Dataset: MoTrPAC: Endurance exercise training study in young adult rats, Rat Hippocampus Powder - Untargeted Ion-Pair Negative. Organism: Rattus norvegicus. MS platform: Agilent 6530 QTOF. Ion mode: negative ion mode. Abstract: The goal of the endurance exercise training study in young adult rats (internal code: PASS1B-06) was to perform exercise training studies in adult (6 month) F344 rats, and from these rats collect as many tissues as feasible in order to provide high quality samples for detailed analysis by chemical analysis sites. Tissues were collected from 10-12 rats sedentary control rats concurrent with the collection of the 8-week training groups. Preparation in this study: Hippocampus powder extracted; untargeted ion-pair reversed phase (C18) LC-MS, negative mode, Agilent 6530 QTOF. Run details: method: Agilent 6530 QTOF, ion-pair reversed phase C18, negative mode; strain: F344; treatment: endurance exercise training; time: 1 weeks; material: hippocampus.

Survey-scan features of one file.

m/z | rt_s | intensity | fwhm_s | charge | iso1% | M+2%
440.992 | 403 | 2.2e3 | 8 | - | - | -
1104.985 | 403 | 1.9e3 | 10 | - | - | -
994.986 | 403 | 1.5e3 | 7 | - | - | -
1051.947 | 403 | 1.5e3 | 17 | - | - | -
723.008 | 403 | 1.3e3 | 5 | - | - | -
570.952 | 403 | 1.3e3 | 7 | - | - | -
1108.977 | 403 | 1.3e3 | 5 | - | - | -
268.982 | 403 | 1.1e3 | 7 | - | - | -
398.939 | 403 | 1.0e3 | 6 | - | - | -
1114.964 | 403 | 9.8e2 | 7 | - | - | -
78.960 | 404 | 4.1e3 | 10 | - | - | -
918.993 | 404 | 3.8e3 | 8 | 1 | 20 | 21
724.997 | 404 | 3.6e3 | 7 | - | - | -
552.983 | 404 | 3.6e3 | 7 | - | - | -
1112.986 | 404 | 3.6e3 | 6 | - | - | -
1016.968 | 404 | 3.5e3 | 7 | 1 | 43 | -
746.978 | 404 | 3.3e3 | 8 | - | - | -
822.972 | 404 | 2.9e3 | 6 | - | - | -
1119.001 | 404 | 2.5e3 | 7 | 1 | 36 | -
386.985 | 404 | 2.4e3 | 9 | - | - | -
1001.001 | 404 | 2.1e3 | 6 | - | - | -
1069.019 | 404 | 1.7e3 | 6 | - | - | -
574.966 | 404 | 1.7e3 | 8 | - | - | -
1188.983 | 404 | 1.6e3 | 7 | - | - | -
300.049 | 404 | 1.5e3 | 21 | - | - | -
1142.942 | 404 | 1.3e3 | 8 | - | - | -
742.968 | 404 | 1.3e3 | 4 | - | - | -
1132.970 | 404 | 1.2e3 | 5 | - | - | -
936.961 | 404 | 1.2e3 | 6 | - | - | -
813.011 | 404 | 1.1e3 | 9 | - | - | -
850.969 | 405 | 3.0e3 | 8 | - | - | -
752.994 | 405 | 3.0e3 | 8 | - | - | -
844.954 | 405 | 2.3e3 | 8 | 1 | 36 | -
1134.973 | 405 | 1.9e3 | 8 | - | - | -
666.057 | 405 | 1.7e3 | 6 | - | - | -
768.961 | 405 | 1.6e3 | 6 | - | - | -
1136.931 | 405 | 1.5e3 | 6 | - | - | -
1044.970 | 405 | 1.5e3 | 8 | - | - | -
942.930 | 405 | 1.4e3 | 7 | - | - | -
570.281 | 405 | 1.4e3 | 8 | - | - | -
1130.954 | 405 | 1.2e3 | 5 | - | - | -
834.992 | 405 | 1.1e3 | 8 | - | - | -
1128.959 | 405 | 9.7e2 | 7 | - | - | -
656.975 | 406 | 3.8e3 | 9 | - | - | -
1038.950 | 406 | 2.5e3 | 8 | 1 | 33 | -
948.952 | 406 | 1.8e3 | 8 | - | - | -
650.960 | 406 | 1.6e3 | 8 | - | - | -
672.941 | 406 | 1.5e3 | 8 | - | - | -
678.955 | 406 | 1.3e3 | 8 | - | - | -
872.951 | 406 | 1.2e3 | 8 | - | - | -
964.916 | 406 | 1.2e3 | 8 | - | - | -
774.978 | 406 | 1.1e3 | 5 | - | - | -
664.995 | 406 | 9.9e2 | 7 | - | - | -
946.988 | 407 | 1.8e3 | 8 | - | - | -
484.961 | 407 | 1.8e3 | 9 | - | - | -
59.015 | 407 | 1.4e3 | 10 | - | - | -
172.011 | 407 | 1.2e3 | 10 | - | - | -
1002.006 | 408 | 1.6e3 | 3 | - | - | -
1099.130 | 409 | 4.5e3 | 3 | 1 | 36 | -
792.045 | 409 | 3.8e3 | 4 | - | - | -
1023.134 | 409 | 3.4e3 | 3 | - | - | -
688.052 | 409 | 3.3e3 | 4 | - | - | -
770.063 | 409 | 2.9e3 | 5 | - | - | -
760.102 | 409 | 2.7e3 | 5 | - | - | -
1196.155 | 409 | 2.4e3 | 14 | - | - | -
588.088 | 409 | 1.8e3 | 8 | - | - | -
1130.202 | 410 | 4.1e3 | 6 | 1 | 44 | 33
1158.203 | 410 | 4.1e3 | 5 | - | - | -
995.135 | 410 | 4.1e3 | 4 | 1 | 49 | -
1170.158 | 410 | 3.0e3 | 6 | 1 | 55 | 59
986.189 | 410 | 2.9e3 | 12 | 1 | 41 | -
895.171 | 410 | 2.7e3 | 7 | - | - | -
1190.253 | 410 | 1.8e3 | 9 | - | - | -
1175.174 | 410 | 1.8e3 | 12 | - | - | -
1056.170 | 410 | 1.8e3 | 7 | - | - | -
1192.139 | 410 | 1.7e3 | 12 | - | - | -
1163.731 | 410 | 1.7e3 | 5 | - | - | -
1084.166 | 410 | 1.6e3 | 12 | - | - | -
1020.122 | 410 | 1.6e3 | 11 | - | - | -
691.062 | 410 | 1.5e3 | 12 | - | - | -
580.122 | 410 | 1.5e3 | 9 | - | - | -
324.088 | 410 | 1.3e3 | 9 | - | - | -
693.061 | 410 | 1.2e3 | 5 | - | - | -
785.174 | 410 | 9.5e2 | 5 | - | - | -
406.002 | 411 | 4.3e3 | 14 | 1 | 41 | -
998.145 | 411 | 4.1e3 | 12 | - | - | -
843.091 | 411 | 2.0e3 | 7 | - | - | -
667.080 | 411 | 2.0e3 | 7 | - | - | -
128.036 | 411 | 2.0e3 | 10 | - | - | -
1160.195 | 411 | 1.9e3 | 7 | - | - | -
1078.159 | 411 | 1.7e3 | 4 | - | - | -
666.076 | 411 | 1.5e3 | 11 | - | - | -
1178.767 | 411 | 1.5e3 | 7 | 2 | 87 | -
325.991 | 411 | 1.4e3 | 13 | - | - | -
350.041 | 411 | 1.1e3 | 8 | - | - | -
1114.237 | 412 | 3.7e3 | 7 | 1 | 74 | 37
1122.773 | 412 | 3.0e3 | 5 | 2 | 87 | -
1170.782 | 412 | 2.9e3 | 6 | 2 | 116 | -
1084.778 | 412 | 2.6e3 | 7 | 1 | 69 | -
288.067 | 412 | 2.6e3 | 7 | - | - | -
1133.761 | 412 | 2.5e3 | 7 | 2 | 88 | -
1182.269 | 412 | 2.1e3 | 6 | 2 | 76 | -
254.078 | 412 | 1.6e3 | 10 | - | - | -
1145.248 | 412 | 1.4e3 | 5 | - | - | -
1064.182 | 412 | 1.4e3 | 8 | - | - | -
1086.276 | 412 | 1.3e3 | 6 | - | - | -
197.056 | 412 | 1.1e3 | 6 | - | - | -
743.039 | 412 | 1.0e3 | 4 | - | - | -
1073.785 | 413 | 3.5e3 | 7 | 2 | 76 | -
1040.202 | 413 | 3.1e3 | 9 | 1 | 47 | -
920.243 | 413 | 2.3e3 | 5 | 1 | 50 | -
1092.253 | 413 | 2.0e3 | 8 | 2 | 81 | -
741.039 | 413 | 1.7e3 | 10 | - | - | -
1018.223 | 413 | 1.4e3 | 6 | - | - | -
735.054 | 413 | 1.1e3 | 7 | - | - | -
1066.727 | 413 | 1.0e3 | 5 | - | - | -
1037.198 | 414 | 2.5e3 | 11 | - | - | -
967.210 | 414 | 2.2e3 | 9 | - | - | -
177.034 | 414 | 1.5e3 | 5 | - | - | -
942.132 | 414 | 1.5e3 | 9 | - | - | -
508.103 | 414 | 1.3e3 | 12 | - | - | -
988.193 | 414 | 1.2e3 | 10 | - | - | -
739.042 | 414 | 1.2e3 | 8 | - | - | -
943.108 | 414 | 1.1e3 | 7 | - | - | -
1103.246 | 414 | 1.1e3 | 8 | 2 | 166 | -
314.063 | 414 | 9.6e2 | 7 | - | - | -
1057.171 | 414 | 9.6e2 | 8 | - | - | -
612.064 | 415 | 3.7e3 | 9 | - | - | -
476.076 | 415 | 3.5e3 | 14 | 1 | 26 | -
1000.143 | 415 | 3.1e3 | 11 | - | - | -
1070.178 | 415 | 2.4e3 | 8 | 1 | 48 | -
1174.177 | 415 | 2.4e3 | 10 | - | - | -
143.047 | 415 | 2.3e3 | 9 | - | - | -
473.989 | 415 | 2.0e3 | 8 | - | - | -
1190.760 | 415 | 1.4e3 | 7 | - | - | -
361.998 | 415 | 1.4e3 | 10 | - | - | -
667.129 | 415 | 1.3e3 | 11 | - | - | -
129.021 | 415 | 1.3e3 | 9 | - | - | -
495.084 | 415 | 1.1e3 | 8 | - | - | -
1129.781 | 415 | 1.0e3 | 6 | 2 | 148 | -
750.087 | 415 | 1.0e3 | 10 | - | - | -
755.101 | 416 | 3.7e3 | 15 | 1 | 32 | -
1063.187 | 416 | 2.1e3 | 11 | - | - | -
634.045 | 416 | 2.1e3 | 11 | - | - | -
1188.194 | 416 | 1.6e3 | 6 | - | - | -
1140.772 | 416 | 1.5e3 | 7 | 2 | 144 | -
1075.106 | 416 | 1.5e3 | 9 | - | - | -
935.112 | 416 | 1.4e3 | 8 | - | - | -
621.148 | 416 | 1.4e3 | 9 | - | - | -
1059.179 | 416 | 1.3e3 | 9 | - | - | -
805.141 | 416 | 1.1e3 | 10 | - | - | -
316.098 | 416 | 1.1e3 | 7 | - | - | -
1153.194 | 416 | 1.1e3 | 6 | - | - | -
426.035 | 417 | 4.4e3 | 16 | 1 | 20 | -
747.134 | 417 | 4.4e3 | 9 | 1 | 30 | -
552.043 | 417 | 4.3e3 | 10 | - | - | -
941.129 | 417 | 3.9e3 | 9 | - | - | -
448.112 | 417 | 3.4e3 | 7 | - | - | -
785.083 | 417 | 3.0e3 | 8 | - | - | -
1092.166 | 417 | 2.5e3 | 9 | 1 | 72 | -
936.197 | 417 | 2.4e3 | 9 | - | - | -
746.038 | 417 | 2.0e3 | 9 | - | - | -
875.091 | 417 | 1.9e3 | 9 | - | - | -
1054.213 | 417 | 1.8e3 | 6 | - | - | -
628.031 | 417 | 1.8e3 | 9 | - | - | -
740.030 | 417 | 1.5e3 | 13 | - | - | -
1038.198 | 417 | 1.3e3 | 9 | - | - | -
915.044 | 417 | 1.1e3 | 6 | - | - | -
921.081 | 417 | 1.0e3 | 6 | - | - | -
687.020 | 417 | 9.9e2 | 5 | - | - | -
897.075 | 418 | 4.1e3 | 8 | 1 | 37 | -
568.009 | 418 | 3.9e3 | 8 | - | - | -
456.018 | 418 | 3.5e3 | 9 | - | - | -
749.087 | 418 | 3.4e3 | 13 | - | - | -
1098.183 | 418 | 3.3e3 | 9 | 1 | 49 | 44
813.975 | 418 | 2.4e3 | 5 | - | - | -
1078.187 | 418 | 2.4e3 | 7 | - | - | -
629.114 | 418 | 2.3e3 | 8 | - | - | -
957.095 | 418 | 2.1e3 | 8 | - | - | -
680.002 | 418 | 2.1e3 | 9 | - | - | -
1132.121 | 418 | 1.8e3 | 9 | - | - | -
753.179 | 418 | 1.8e3 | 9 | - | - | -
979.081 | 418 | 1.8e3 | 9 | - | - | -
995.051 | 418 | 1.7e3 | 8 | - | - | -
1009.064 | 418 | 1.6e3 | 6 | - | - | -
861.074 | 418 | 1.6e3 | 8 | - | - | -
803.055 | 418 | 1.4e3 | 9 | - | - | -
1190.153 | 418 | 1.3e3 | 8 | - | - | -
732.023 | 418 | 1.1e3 | 8 | - | - | -
869.085 | 418 | 1.1e3 | 5 | - | - | -
446.098 | 419 | 4.1e3 | 7 | 1 | 23 | -
1015.086 | 419 | 3.3e3 | 8 | 1 | 42 | -
538.026 | 419 | 3.2e3 | 11 | - | - | -
1001.068 | 419 | 2.7e3 | 7 | - | - | -
672.003 | 419 | 2.6e3 | 10 | - | - | -
730.112 | 419 | 2.6e3 | 13 | 1 | 47 | -
110.986 | 419 | 2.5e3 | 13 | - | - | -
589.991 | 419 | 2.3e3 | 11 | - | - | -
865.157 | 419 | 2.2e3 | 7 | 1 | 44 | -
1114.150 | 419 | 1.8e3 | 6 | 1 | 67 | -
1143.039 | 419 | 1.7e3 | 6 | - | - | -
963.111 | 419 | 1.6e3 | 10 | - | - | -
919.058 | 419 | 1.4e3 | 7 | - | - | -
937.028 | 419 | 1.3e3 | 10 | 1 | 81 | 72
880.020 | 419 | 1.3e3 | 5 | - | - | -
1113.052 | 419 | 1.2e3 | 8 | - | - | -
1061.085 | 419 | 1.1e3 | 9 | - | - | -
1120.160 | 419 | 1.1e3 | 5 | - | - | -
807.060 | 419 | 1.1e3 | 12 | - | - | -
596.902 | 419 | 1.0e3 | 7 | - | - | -
1197.155 | 419 | 1.0e3 | 5 | - | - | -
686.019 | 420 | 4.3e3 | 9 | - | - | -
903.092 | 420 | 3.8e3 | 7 | 1 | 33 | -
708.002 | 420 | 2.3e3 | 7 | - | - | -
819.994 | 420 | 1.9e3 | 10 | - | - | -
791.098 | 420 | 1.8e3 | 9 | - | - | -
701.984 | 420 | 1.8e3 | 7 | - | - | -
1031.050 | 420 | 1.8e3 | 7 | - | - | -
178.885 | 420 | 1.7e3 | 11 | - | - | -
805.975 | 420 | 1.7e3 | 5 | - | - | -
1037.071 | 420 | 1.7e3 | 7 | - | - | -
889.076 | 420 | 1.5e3 | 8 | - | - | -
887.146 | 420 | 1.5e3 | 5 | - | - | -
1135.042 | 420 | 1.3e3 | 7 | - | - | -
1091.075 | 420 | 1.3e3 | 7 | - | - | -
1129.026 | 420 | 1.1e3 | 9 | - | - | -
557.303 | 420 | 1.0e3 | 5 | - | - | -
1023.051 | 420 | 1.0e3 | 7 | - | - | -
1134.116 | 420 | 1.0e3 | 8 | - | - | -
1071.005 | 420 | 9.8e2 | 5 | - | - | -
558.077 | 421 | 4.0e3 | 8 | - | - | -
596.009 | 421 | 1.7e3 | 8 | - | - | -
982.022 | 421 | 1.6e3 | 20 | - | - | -
244.960 | 421 | 1.3e3 | 10 | - | - | -
933.936 | 421 | 1.3e3 | 7 | - | - | -
490.933 | 421 | 1.2e3 | 7 | - | - | -
1165.032 | 421 | 1.1e3 | 7 | - | - | -
865.997 | 421 | 9.6e2 | 8 | - | - | -
229.012 | 422 | 4.1e3 | 16 | - | - | -
560.011 | 422 | 1.8e3 | 10 | - | - | -
378.935 | 422 | 1.6e3 | 9 | - | - | -
692.055 | 422 | 1.4e3 | 6 | - | - | -
356.953 | 422 | 1.2e3 | 8 | - | - | -
841.975 | 422 | 1.0e3 | 6 | - | - | -
924.003 | 422 | 9.6e2 | 8 | - | - | -
550.111 | 423 | 1.8e3 | 5 | - | - | -
611.146 | 423 | 1.4e3 | 9 | - | - | -
486.047 | 423 | 1.2e3 | 17 | - | - | -
496.962 | 423 | 1.2e3 | 7 | - | - | -
512.910 | 424 | 1.1e3 | 5 | - | - | -
630.931 | 425 | 1.1e3 | 4 | - | - | -
210.911 | 426 | 2.2e3 | 14 | - | - | -
672.258 | 426 | 1.8e3 | 7 | - | - | -
347.104 | 427 | 2.3e3 | 6 | - | - | -
96.971 | 427 | 2.0e3 | 6 | - | - | -
341.006 | 427 | 1.0e3 | 14 | - | - | -
914.102 | 428 | 2.3e3 | 5 | 1 | 41 | -
856.099 | 428 | 1.9e3 | 11 | - | - | -
916.034 | 428 | 1.8e3 | 8 | - | - | -
991.165 | 428 | 1.7e3 | 5 | - | - | -
930.053 | 428 | 1.6e3 | 6 | - | - | -
1028.028 | 428 | 1.1e3 | 4 | - | - | -
459.032 | 428 | 1.1e3 | 13 | - | - | -
1050.010 | 428 | 1.1e3 | 5 | - | - | -
900.059 | 428 | 1.0e3 | 10 | - | - | -
1010.212 | 429 | 3.5e3 | 5 | 1 | 34 | -
894.049 | 429 | 2.2e3 | 9 | 1 | 27 | -
818.059 | 429 | 2.1e3 | 9 | 1 | 40 | -
1086.136 | 429 | 1.3e3 | 14 | - | - | -
696.007 | 429 | 1.1e3 | 9 | - | - | -
906.136 | 430 | 2.3e3 | 9 | 1 | 50 | -
612.071 | 430 | 1.8e3 | 11 | - | - | -
328.937 | 430 | 1.8e3 | 13 | - | - | -
908.072 | 430 | 1.6e3 | 8 | - | - | -
812.043 | 430 | 1.5e3 | 10 | - | - | -
652.045 | 430 | 1.5e3 | 6 | - | - | -
576.030 | 431 | 3.5e3 | 10 | - | - | -
1012.628 | 431 | 3.2e3 | 7 | 2 | 83 | -
601.076 | 431 | 3.0e3 | 8 | 2 | 55 | -
468.129 | 431 | 2.9e3 | 7 | - | - | -
809.152 | 431 | 1.3e3 | 9 | - | - | -
319.044 | 431 | 1.3e3 | 7 | - | - | -
408.011 | 431 | 1.3e3 | 8 | - | - | -
655.994 | 431 | 1.1e3 | 11 | - | - | -
983.153 | 431 | 9.8e2 | 10 | - | - | -
1131.235 | 431 | 9.7e2 | 8 | - | - | -
638.025 | 432 | 3.5e3 | 11 | - | - | -
1064.626 | 432 | 2.0e3 | 10 | 2 | 85 | -
718.021 | 432 | 1.3e3 | 5 | - | - | -
798.027 | 432 | 1.3e3 | 11 | - | - | -
864.123 | 432 | 1.2e3 | 9 | - | - | -
962.592 | 432 | 1.1e3 | 6 | - | - | -
673.095 | 432 | 1.1e3 | 12 | - | - | -
196.895 | 432 | 1.1e3 | 8 | - | - | -
951.607 | 432 | 1.0e3 | 4 | - | - | -
698.079 | 433 | 3.8e3 | 11 | 1 | 39 | 42
943.622 | 433 | 1.4e3 | 6 | - | - | -
842.073 | 433 | 1.0e3 | 13 | - | - | -
720.054 | 434 | 4.1e3 | 11 | 1 | 29 | 40
982.152 | 434 | 2.5e3 | 9 | - | - | -
1015.637 | 434 | 2.4e3 | 9 | 2 | 102 | -
952.138 | 434 | 1.9e3 | 9 | 1 | 37 | -
820.089 | 434 | 1.8e3 | 12 | 1 | 39 | -
955.114 | 434 | 1.7e3 | 8 | - | - | -
802.026 | 434 | 1.6e3 | 8 | - | - | -
578.025 | 434 | 1.6e3 | 10 | - | - | -
766.086 | 434 | 1.3e3 | 13 | - | - | -
826.107 | 434 | 1.2e3 | 12 | - | - | -
196.029 | 434 | 1.1e3 | 9 | - | - | -
730.089 | 434 | 1.0e3 | 10 | - | - | -
954.614 | 435 | 3.1e3 | 8 | - | - | -
59.014 | 435 | 1.6e3 | 11 | - | - | -
603.048 | 435 | 1.4e3 | 12 | - | - | -
1075.611 | 435 | 1.1e3 | 7 | - | - | -
880.029 | 435 | 1.1e3 | 11 | - | - | -
747.080 | 436 | 4.2e3 | 10 | 1 | 39 | -
726.041 | 436 | 2.4e3 | 9 | - | - | -
508.109 | 436 | 1.8e3 | 8 | - | - | -
804.045 | 436 | 1.7e3 | 12 | - | - | -
119.947 | 436 | 1.5e3 | 16 | - | - | -
1177.157 | 437 | 1.2e3 | 6 | 2 | 81 | -
494.057 | 437 | 1.1e3 | 8 | - | - | -
629.128 | 437 | 1.0e3 | 9 | - | - | -
803.025 | 437 | 1.0e3 | 9 | - | - | -
1029.114 | 438 | 2.3e3 | 7 | 1 | 55 | -
1023.103 | 438 | 2.2e3 | 7 | 1 | 54 | -
1105.108 | 438 | 2.1e3 | 7 | 1 | 45 | 36
502.017 | 438 | 1.5e3 | 9 | - | - | -
1041.068 | 438 | 1.0e3 | 10 | - | - | -
259.023 | 439 | 4.3e3 | 7 | - | - | -
1127.093 | 439 | 2.0e3 | 6 | 1 | 42 | -
358.947 | 439 | 1.6e3 | 10 | - | - | -
508.032 | 439 | 1.5e3 | 10 | - | - | -
667.077 | 439 | 1.5e3 | 7 | - | - | -
407.022 | 439 | 1.1e3 | 8 | - | - | -
566.107 | 439 | 1.1e3 | 8 | - | - | -
1042.087 | 439 | 1.0e3 | 6 | - | - | -
974.124 | 439 | 9.4e2 | 8 | - | - | -
519.052 | 440 | 2.4e3 | 7 | - | - | -
966.095 | 440 | 1.9e3 | 8 | - | - | -
1064.069 | 440 | 1.6e3 | 8 | - | - | -
960.080 | 440 | 1.2e3 | 6 | - | - | -
927.110 | 440 | 1.2e3 | 6 | - | - | -
604.056 | 441 | 2.4e3 | 10 | - | - | -
404.047 | 441 | 1.3e3 | 10 | - | - | -
480.985 | 441 | 1.0e3 | 8 | - | - | -
949.086 | 441 | 9.9e2 | 6 | - | - | -
886.061 | 441 | 9.5e2 | 7 | - | - | -
173.010 | 442 | 1.5e3 | 10 | - | - | -
602.998 | 442 | 9.9e2 | 7 | - | - | -
422.997 | 444 | 1.6e3 | 7 | - | - | -
426.029 | 444 | 1.5e3 | 10 | - | - | -
580.990 | 444 | 1.2e3 | 12 | - | - | -
700.117 | 445 | 1.7e3 | 6 | - | - | -
463.013 | 445 | 1.6e3 | 15 | - | - | -
587.002 | 445 | 1.4e3 | 8 | - | - | -
957.967 | 446 | 1.1e3 | 35 | - | - | -
552.063 | 448 | 1.8e3 | 7 | - | - | -
511.022 | 448 | 1.6e3 | 24 | - | - | -
572.989 | 448 | 1.5e3 | 16 | - | - | -
574.044 | 448 | 1.3e3 | 6 | - | - | -
654.989 | 448 | 1.0e3 | 17 | - | - | -
229.012 | 449 | 3.4e3 | 10 | - | - | -
103.004 | 449 | 1.7e3 | 6 | - | - | -
892.118 | 449 | 9.7e2 | 8 | - | - | -
459.030 | 450 | 3.3e3 | 6 | - | - | -
733.008 | 450 | 2.0e3 | 5 | - | - | -
607.003 | 450 | 2.0e3 | 6 | - | - | -
1024.004 | 450 | 1.8e3 | 7 | - | - | -
711.027 | 450 | 1.4e3 | 4 | - | - | -
914.102 | 450 | 1.2e3 | 14 | 1 | 39 | -
601.105 | 450 | 1.1e3 | 7 | - | - | -
481.007 | 451 | 3.4e3 | 8 | - | - | -
350.110 | 451 | 2.4e3 | 6 | - | - | -
600.977 | 451 | 1.6e3 | 9 | - | - | -
187.981 | 451 | 1.5e3 | 10 | - | - | -
578.995 | 451 | 1.4e3 | 11 | - | - | -
1037.932 | 451 | 1.3e3 | 52 | 1 | 46 | -
474.966 | 451 | 1.1e3 | 13 | - | - | -
611.145 | 451 | 1.1e3 | 19 | - | - | -
763.024 | 451 | 1.0e3 | 14 | - | - | -
580.128 | 452 | 2.3e3 | 6 | - | - | -
281.082 | 452 | 2.1e3 | 9 | - | - | -
484.083 | 452 | 1.7e3 | 6 | - | - | -
550.113 | 452 | 1.5e3 | 6 | - | - | -
490.989 | 452 | 1.3e3 | 24 | - | - | -
489.041 | 453 | 1.8e3 | 12 | - | - | -
497.002 | 453 | 1.4e3 | 19 | - | - | -
741.042 | 453 | 1.2e3 | 10 | - | - | -
602.110 | 453 | 1.1e3 | 7 | - | - | -
572.093 | 453 | 1.1e3 | 6 | - | - | -
214.181 | 454 | 1.8e3 | 18 | - | - | -
1052.947 | 454 | 1.0e3 | 44 | - | - | -
432.112 | 454 | 9.7e2 | 15 | - | - | -
381.009 | 454 | 9.6e2 | 30 | - | - | -
473.035 | 455 | 1.1e3 | 6 | - | - | -
498.985 | 455 | 1.0e3 | 8 | - | - | -
637.013 | 455 | 9.7e2 | 8 | - | - | -
132.923 | 456 | 1.3e3 | 22 | - | - | -
221.030 | 457 | 1.8e3 | 6 | - | - | -
